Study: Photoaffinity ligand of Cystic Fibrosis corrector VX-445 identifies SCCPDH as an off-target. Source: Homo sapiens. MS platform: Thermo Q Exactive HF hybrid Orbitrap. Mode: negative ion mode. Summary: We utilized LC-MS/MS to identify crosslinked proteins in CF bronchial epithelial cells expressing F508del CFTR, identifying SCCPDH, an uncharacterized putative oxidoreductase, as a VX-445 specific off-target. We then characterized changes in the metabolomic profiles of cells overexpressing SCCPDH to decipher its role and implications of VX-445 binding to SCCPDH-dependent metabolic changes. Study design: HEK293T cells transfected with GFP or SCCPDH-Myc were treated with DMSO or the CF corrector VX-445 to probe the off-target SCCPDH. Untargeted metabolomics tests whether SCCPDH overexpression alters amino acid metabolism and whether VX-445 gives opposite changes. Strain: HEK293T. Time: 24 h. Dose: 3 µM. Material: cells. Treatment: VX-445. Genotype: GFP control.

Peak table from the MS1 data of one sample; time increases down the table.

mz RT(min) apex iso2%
286.996 4.38 2.8e4 -
238.995 4.38 2.6e4 -
283.817 4.38 2.6e4 -
174.828 4.38 2.4e4 -
268.901 4.38 2.2e4 -
153.868 4.39 2.3e5 -
223.839 4.39 3.9e4 -
167.836 4.39 2.2e4 -
298.996 4.39 2.2e4 -
381.019 4.39 3.7e4 -
367.003 4.39 3.6e4 -
417.000 4.39 3.4e4 -
212.927 4.39 3.3e4 -
232.924 4.39 3.2e4 -
254.990 4.39 2.4e4 -
257.825 4.39 2.3e4 -
202.997 4.40 4.0e4 -
142.972 4.40 3.6e4 -
334.997 4.40 3.4e4 -
217.083 4.40 3.0e4 -
208.934 4.40 1.6e5 -
162.835 4.40 6.0e4 -
285.000 4.40 5.9e4 -
168.836 4.40 5.1e4 -
349.013 4.40 4.3e4 -
312.995 4.40 2.6e4 -
154.947 4.41 3.1e4 -
188.981 4.41 2.8e4 -
385.010 4.41 2.2e4 -
163.839 4.41 2.3e5 -
187.072 4.41 7.4e4 -
160.838 4.41 5.5e4 -
286.912 4.41 3.4e4 -
285.814 4.41 2.8e4 -
403.021 4.42 2.7e4 -
305.023 4.42 2.6e4 -
213.879 4.42 3.0e4 -
176.949 4.42 2.4e4 -
257.825 4.42 2.3e4 -
369.035 4.42 2.2e4 -
